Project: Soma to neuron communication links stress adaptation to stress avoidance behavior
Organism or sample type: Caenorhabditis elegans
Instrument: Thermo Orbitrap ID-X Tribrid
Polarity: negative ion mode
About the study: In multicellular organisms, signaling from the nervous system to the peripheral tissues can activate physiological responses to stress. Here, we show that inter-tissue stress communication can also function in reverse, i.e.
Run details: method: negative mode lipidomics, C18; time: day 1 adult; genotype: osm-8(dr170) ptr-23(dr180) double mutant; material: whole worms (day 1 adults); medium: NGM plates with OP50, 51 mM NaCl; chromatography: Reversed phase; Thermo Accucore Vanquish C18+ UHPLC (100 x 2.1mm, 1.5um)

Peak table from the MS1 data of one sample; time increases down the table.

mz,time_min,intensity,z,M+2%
953.680,14.88,9.0e4,-,-
828.611,14.88,7.8e4,-,-
814.595,14.88,7.6e4,-,-
796.546,14.88,6.4e4,-,-
704.523,14.90,1.7e5,1,-
800.580,14.90,1.1e5,1,-
365.267,14.90,8.4e4,-,-
499.327,14.90,5.0e4,-,-
674.512,14.93,1.7e5,-,-
870.583,14.93,1.2e5,-,-
461.203,14.93,1.2e5,-,-
455.265,14.93,6.5e4,-,-
349.186,14.93,6.0e4,-,-
559.276,14.93,5.3e4,-,-
812.542,14.95,2.4e5,1,-
812.580,14.95,2.1e5,1,-
854.626,14.95,8.5e4,-,-
847.653,14.98,2.4e5,1,-
820.606,14.98,2.2e5,1,-
598.516,14.98,1.5e5,-,-
945.633,14.98,9.2e4,-,-
695.503,14.98,8.9e4,-,-
640.552,14.98,8.8e4,-,-
459.296,14.98,5.9e4,-,-
337.236,14.98,4.7e4,-,-
477.307,14.98,4.6e4,-,-
563.271,14.98,4.4e4,-,-
738.544,15.01,3.6e5,1,-
808.547,15.01,2.0e5,1,-
816.575,15.01,1.8e5,1,-
393.213,15.01,5.4e4,-,-
551.271,15.03,4.8e4,-,-
672.578,15.06,2.7e5,1,-
850.557,15.06,1.9e5,1,-
612.557,15.06,1.4e5,-,-
281.103,15.06,4.5e4,-,-
784.585,15.08,2.9e5,1,-
748.386,15.08,2.1e5,-,-
899.646,15.08,1.1e5,-,-
834.558,15.08,6.8e4,-,-
425.291,15.08,5.0e4,-,-
507.281,15.08,4.6e4,-,-
713.593,15.11,2.5e5,1,-
776.559,15.11,1.0e5,-,-
966.641,15.11,1.0e5,-,-
954.641,15.11,9.9e4,-,-
782.532,15.11,6.2e4,-,-
843.692,15.13,2.4e5,1,-
896.637,15.16,9.2e4,-,-
774.565,15.16,8.7e4,-,-
931.667,15.16,5.9e4,-,-
415.161,15.16,5.3e4,-,-
395.389,15.16,5.2e4,-,-
844.606,15.16,4.9e4,-,-
389.145,15.16,4.7e4,-,-
832.547,15.18,4.1e5,1,-
462.242,15.18,5.2e4,-,-
691.564,15.21,2.3e5,-,-
797.612,15.21,1.6e5,-,-
815.570,15.21,1.5e5,-,-
777.624,15.21,1.3e5,-,-
559.349,15.21,6.4e4,-,-
667.588,15.21,5.5e4,-,-
405.249,15.21,4.6e4,-,-
681.567,15.23,3.8e5,-,-
637.505,15.23,3.0e5,1,-
780.554,15.23,2.5e5,-,-
676.527,15.23,1.7e5,-,-
801.646,15.23,1.2e5,-,-
802.596,15.23,8.9e4,-,-
589.323,15.23,6.2e4,-,-
543.281,15.23,5.4e4,-,-
376.205,15.23,5.0e4,-,-
448.227,15.23,4.9e4,-,-
742.539,15.26,3.8e5,1,-
764.559,15.26,3.1e5,1,-
814.596,15.26,2.9e5,1,-
360.174,15.26,6.9e4,-,-
515.250,15.26,6.8e4,-,-
359.244,15.26,6.4e4,-,-
605.318,15.26,5.7e4,-,-
485.312,15.26,5.0e4,-,-
613.487,15.28,4.1e5,1,-
838.557,15.28,1.8e5,1,-
840.611,15.28,1.7e5,-,-
788.580,15.28,9.9e4,-,-
806.591,15.28,9.3e4,-,-
429.286,15.28,6.9e4,-,-
851.666,15.28,6.9e4,-,-
411.202,15.28,6.4e4,-,-
345.119,15.28,5.9e4,-,-
397.259,15.28,5.7e4,-,-
254.221,15.28,4.7e4,-,-
446.248,15.28,4.5e4,-,-
820.606,15.31,2.9e5,1,-
773.614,15.31,1.5e5,-,-
833.611,15.31,1.5e5,-,-
385.296,15.31,8.4e4,-,-
713.594,15.31,6.1e4,-,-
453.395,15.31,6.0e4,-,-
